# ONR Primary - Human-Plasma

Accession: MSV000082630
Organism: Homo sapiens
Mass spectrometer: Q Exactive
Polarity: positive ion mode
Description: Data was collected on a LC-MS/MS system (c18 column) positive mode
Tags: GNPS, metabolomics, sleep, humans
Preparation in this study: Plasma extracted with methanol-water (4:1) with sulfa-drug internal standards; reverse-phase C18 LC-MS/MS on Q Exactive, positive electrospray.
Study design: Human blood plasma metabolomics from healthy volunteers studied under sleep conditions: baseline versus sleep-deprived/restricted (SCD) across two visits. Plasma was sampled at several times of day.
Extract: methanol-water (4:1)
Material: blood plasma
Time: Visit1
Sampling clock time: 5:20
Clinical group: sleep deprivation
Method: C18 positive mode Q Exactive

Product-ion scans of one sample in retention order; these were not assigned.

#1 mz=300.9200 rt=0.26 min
55.023 36
78.031 35
79.983 33
80.948 756
96.922 372
112.896 320
114.893 294
120.004 44
125.021 251
140.068 999
168.113 58
180.904 78
184.094 424
185.962 47
242.981 78
243.033 239

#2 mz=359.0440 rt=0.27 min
62.982 92
96.922 18
132.003 86
134.019 47
138.053 52
146.019 44
160.035 37
178.009 20
189.061 27
199.991 199
204.024 141
226.007 37
243.033 18
255.033 90
257.048 93
269.048 562
271.064 19
283.027 17
287.059 175
301.038 144
315.053 51
359.044 999

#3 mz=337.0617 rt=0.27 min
62.982 35
80.948 32
132.003 169
138.052 72
146.019 59
160.035 35
162.050 19
164.030 36
175.045 88
178.009 56
189.061 17
203.077 145
204.024 284
217.056 64
221.052 20
221.087 53
233.051 62
235.066 17
247.067 71
261.046 30
279.056 167
337.062 999

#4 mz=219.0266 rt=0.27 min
62.982 38
80.948 47
82.945 999
85.029 68
86.993 10
87.977 18
90.977 264
98.919 11
98.975 40
116.986 40
134.997 35
158.997 10
159.051 155
162.050 26
177.061 139

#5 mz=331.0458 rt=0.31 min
56.965 450
72.960 60
80.948 110
125.107 116
142.018 85
144.033 63
164.023 142
172.028 70
181.065 65
197.059 66
199.075 250
200.023 65
201.055 97
217.086 126
225.055 651
231.065 84
243.065 705
261.076 142
269.044 397
287.055 999
305.065 300
331.049 615

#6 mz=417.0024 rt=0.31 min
62.982 49
80.948 97
82.945 14
96.119 11
132.004 14
159.106 11
165.862 11
180.904 19
199.991 317
226.008 13
255.033 101
269.049 59
281.810 12
300.940 20
300.976 14
323.020 91
337.036 57
353.033 16
359.044 107
376.142 13
381.026 999
382.029 57

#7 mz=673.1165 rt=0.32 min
80.948 22
82.945 13
96.922 12
132.003 22
175.046 15
199.991 71
203.076 39
204.024 85
217.056 19
247.066 50
255.034 20
269.050 13
279.056 51
304.175 11
314.258 11
315.080 618
316.083 14
337.062 999
338.067 39
359.041 12
381.025 296
382.029 12

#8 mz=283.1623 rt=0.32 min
62.982 15
74.097 13
80.948 55
110.071 28
111.997 12
140.068 536
144.980 15
150.077 968
151.082 114
158.996 26
164.931 124
166.036 15
166.084 999
167.087 26
186.911 15
188.051 13
206.210 14
243.003 21
259.730 12
261.015 15
270.920 14
283.164 104

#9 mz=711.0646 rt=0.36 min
203.076 242
204.024 107
279.056 93
315.343 58
337.063 999
535.499 77
688.363 65

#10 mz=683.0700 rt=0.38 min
57.897 59
61.024 50
72.081 83
169.040 95
211.750 67
235.010 65
315.079 999
316.084 108
390.982 431
408.985 435
428.245 64
429.747 82
465.190 70

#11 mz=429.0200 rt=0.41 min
56.965 60
100.007 14
125.107 19
146.012 15
164.022 26
181.065 17
199.075 75
213.054 19
225.055 230
243.065 311
245.045 18
261.076 55
269.044 180
271.023 14
287.054 527
288.058 14
305.065 209
331.045 999
332.047 57
342.378 14
349.056 58
368.022 14

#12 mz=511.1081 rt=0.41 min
125.109 33
143.037 36
225.054 144
243.065 146
269.044 82
287.055 348
305.064 76
331.045 999
447.299 38

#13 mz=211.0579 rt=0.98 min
61.065 65
84.960 103
91.910 100
178.086 122
192.102 94
193.930 104
211.058 999

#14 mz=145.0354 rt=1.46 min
56.965 17
78.997 15
84.960 422
85.963 11
97.007 94
102.970 96
104.009 13
118.065 124
120.981 39
121.967 13
122.019 999
135.008 11
145.035 16

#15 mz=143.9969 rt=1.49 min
56.965 19
71.952 13
84.960 999
97.008 90
102.013 17
102.948 11
102.970 261
120.024 278
120.981 107
121.027 11
122.019 293
143.996 12

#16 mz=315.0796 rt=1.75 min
144.142 38
182.042 155
196.191 44
224.057 34
248.981 45
315.076 999

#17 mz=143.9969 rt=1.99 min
56.965 11
78.997 11
84.960 999
97.008 154
102.013 13
102.970 274
120.024 424
120.981 119
122.019 347
138.991 15
143.996 16

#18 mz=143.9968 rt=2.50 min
56.965 36
78.997 29
84.960 999
97.008 131
102.013 15
102.970 238
120.024 405
120.981 139
121.966 10
122.019 429
134.013 14

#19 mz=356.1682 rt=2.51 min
59.998 20
82.973 23
159.046 20
181.999 23
224.203 24
251.122 25
285.732 27
308.103 22
356.169 999

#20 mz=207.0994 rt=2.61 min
63.945 40
78.000 45
84.960 716
102.970 190
125.986 61
143.997 270
149.060 70
152.002 45
207.099 999

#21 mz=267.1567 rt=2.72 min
91.914 36
117.057 245
143.073 108
176.221 28
223.971 31
224.974 59
225.969 633
267.156 999

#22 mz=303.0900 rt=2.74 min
61.008 43
112.099 126
216.019 753
217.023 79
217.052 55
222.742 56
244.013 999
303.086 486

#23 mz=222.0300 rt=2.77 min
108.048 107
119.049 118
180.021 999
204.138 691
212.929 112

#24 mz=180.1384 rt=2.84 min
56.965 362
97.991 97
113.964 25
116.002 176
116.972 125
123.068 59
134.012 175
139.988 23
140.068 19
152.023 24
153.070 27
156.970 22
165.070 70
166.077 199
180.138 999

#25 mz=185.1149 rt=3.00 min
84.960 999
102.970 218
120.981 44
134.012 51
138.091 39
143.997 147
162.007 250
185.115 493

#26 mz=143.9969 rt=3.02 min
56.965 40
60.958 14
73.065 10
78.997 20
79.018 104
83.049 10
84.960 999
88.023 69
91.912 11
97.008 164
102.013 17
102.970 242
120.024 491
120.981 142
122.019 553
134.012 10
138.991 19

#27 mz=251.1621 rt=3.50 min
59.999 44
93.003 50
236.092 59
251.161 999

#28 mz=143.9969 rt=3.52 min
56.965 37
60.958 11
70.013 13
71.952 14
79.018 132
84.960 999
88.023 111
97.008 184
102.013 18
102.970 231
116.002 16
120.024 410
120.981 89
121.966 20
122.019 559
134.013 17

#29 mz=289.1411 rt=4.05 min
64.929 50
90.976 759
112.013 61
160.021 95
161.859 55
163.009 60
220.934 105
242.907 84
289.140 999

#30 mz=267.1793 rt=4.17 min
83.022 224
207.146 270
225.112 270
267.178 999

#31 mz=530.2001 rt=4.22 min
63.095 73
172.943 177
173.835 90
190.953 324
195.958 139
295.163 74
425.130 327
443.140 999

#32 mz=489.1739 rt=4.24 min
154.933 55
172.943 320
190.953 365
195.959 98
229.086 71
314.173 82
327.164 87
363.183 63
407.118 127
425.131 340
443.140 999
444.146 99

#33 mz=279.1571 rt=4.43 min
80.948 320
279.157 999

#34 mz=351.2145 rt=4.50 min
90.977 116
231.944 51
235.006 53
257.080 59
287.116 223
305.126 134
351.215 999

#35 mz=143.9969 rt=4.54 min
56.965 90
60.958 64
61.936 14
62.929 28
70.013 32
78.997 19
79.018 311
84.960 999
88.023 204
91.913 17
97.008 136
102.970 274
120.024 449
120.965 23
120.981 156
121.966 139
122.019 790
134.013 18

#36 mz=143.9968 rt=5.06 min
56.965 101
60.958 102
62.929 164
78.997 16
79.018 497
80.016 19
84.960 999
88.023 256
97.007 131
102.970 196
103.955 79
118.967 16
120.024 250
120.965 121
120.981 105
121.966 882
122.019 631
131.973 19
134.012 23

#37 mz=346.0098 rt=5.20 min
70.065 191
71.930 47
72.937 142
90.948 73
99.092 48
99.948 48
102.055 33
112.100 999
114.935 41
116.950 46
130.966 42
132.945 35
157.006 46
159.969 29
174.009 56
186.045 36
243.006 40
254.018 34
257.858 29
265.183 34
302.018 296
303.022 34

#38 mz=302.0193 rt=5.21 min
70.065 161
71.929 39
72.938 63
84.960 55
90.948 54
97.076 36
99.091 48
112.099 999
113.964 36
114.935 76
116.951 69
157.006 59
174.008 57
229.998 41
256.885 41
302.020 144

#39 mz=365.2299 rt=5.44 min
53.044 46
170.039 73
188.962 67
213.038 68
365.230 999

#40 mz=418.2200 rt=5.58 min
119.086 999
120.089 731
121.092 189
140.038 26

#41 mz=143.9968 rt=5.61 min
56.965 127
60.958 97
61.928 19
62.929 203
68.006 20
71.952 22
79.018 556
84.960 999
88.023 415
97.008 101
102.949 20
102.970 215
103.054 22
103.956 95
116.002 33
118.967 24
120.024 222
120.965 49
120.981 128
121.966 926
122.019 662
134.012 31

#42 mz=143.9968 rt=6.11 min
56.965 155
60.958 95
62.930 160
70.013 108
79.018 999
84.960 710
88.023 661
97.008 50
97.029 24
102.970 156
103.955 55
111.874 22
119.968 21
120.024 157
120.965 28
120.981 53
121.966 923
122.019 387

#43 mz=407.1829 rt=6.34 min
63.935 28
343.157 104
407.183 999

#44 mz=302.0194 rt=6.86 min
70.065 218
71.930 40
72.937 112
90.948 115
97.076 46
99.092 48
99.948 91
101.964 33
107.950 31
108.958 42
112.099 999
114.935 41
116.951 100
132.946 78
132.982 31
134.961 42
174.009 32
217.028 32
229.998 32
243.007 83
261.018 40
302.020 159

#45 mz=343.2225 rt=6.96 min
70.065 78
112.099 579
127.164 63
132.946 78
302.021 149
327.193 75
343.223 999

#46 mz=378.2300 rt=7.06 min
84.960 81
93.094 60
158.915 66
203.791 69
222.818 67
277.871 79
337.208 147
355.217 999
356.218 83
373.227 167

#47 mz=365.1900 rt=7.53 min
70.958 17
72.937 28
81.070 15
90.948 61
95.049 25
95.085 21
108.958 16
249.078 16
279.104 150
281.120 307
282.121 16
283.135 99
297.114 65
299.130 239
301.145 999
302.148 77
319.156 716
320.158 73
324.163 59
337.167 86
342.175 49
347.294 24

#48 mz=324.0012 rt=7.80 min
73.884 49
112.930 68
172.973 50
181.951 86
193.870 57
196.999 68
198.953 232
212.970 54
239.010 103
264.988 999
282.276 67
282.998 82
324.001 196

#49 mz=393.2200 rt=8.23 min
67.054 18
69.070 21
72.938 15
81.070 32
90.948 24
95.086 68
109.101 21
173.974 16
305.117 17
307.135 186
309.150 269
310.154 21
311.166 156
325.146 17
327.162 204
329.177 999
330.181 109
347.188 407
348.192 21
352.192 22
365.199 29
370.205 19

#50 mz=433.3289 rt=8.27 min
56.910 29
95.086 34
133.056 35
214.187 34
260.961 40
307.135 67
309.152 110
311.166 180
327.161 154
329.177 999
347.188 414
352.194 44
370.203 53
388.188 35
433.324 227

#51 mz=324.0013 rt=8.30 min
103.126 43
158.959 107
181.951 105
196.940 79
196.998 88
198.953 277
212.969 78
238.002 70
239.010 102
251.981 61
264.988 999
281.989 85
282.998 64
324.001 193

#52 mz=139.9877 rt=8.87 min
56.943 12
57.935 163
72.937 66
74.097 395
83.086 27
90.948 30
98.071 17
98.961 66
113.964 55
114.089 30
116.972 999
122.071 17
131.974 24
139.988 51

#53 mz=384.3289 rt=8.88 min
80.948 112
92.053 108
109.936 58
117.842 71
132.887 52
274.955 71
384.329 999

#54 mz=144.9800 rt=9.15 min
62.929 186
80.940 10
103.956 115
120.965 61
121.966 999
122.963 12
144.982 41

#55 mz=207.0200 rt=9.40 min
115.964 999
116.972 62
124.087 17
133.975 333
148.087 21
156.991 35
165.114 95
165.991 64
166.097 27
184.002 104
188.018 18

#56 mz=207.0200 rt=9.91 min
115.964 999
116.972 51
133.975 367
156.991 54
165.991 73
184.002 122

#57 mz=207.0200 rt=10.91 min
84.946 10
115.964 999
116.972 51
133.975 432
156.991 55
165.991 68
184.001 115

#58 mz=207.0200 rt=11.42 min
84.946 18
115.964 999
116.972 43
133.974 352
138.980 18
156.990 41
165.991 51
184.001 107

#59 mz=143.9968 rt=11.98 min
56.965 169
60.958 68
61.928 36
62.929 122
70.013 140
79.018 999
80.016 29
84.960 992
88.023 709
97.008 49
97.029 42
102.970 271
103.955 60
116.972 50
118.967 52
119.968 39
120.024 103
120.965 248
120.981 121
121.966 600
122.019 253
134.012 37

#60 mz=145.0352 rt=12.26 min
62.929 62
78.997 12
84.960 248
85.963 10
97.008 92
102.970 67
103.955 36
104.009 21
120.024 12
120.981 32
121.966 372
122.019 999
145.035 21
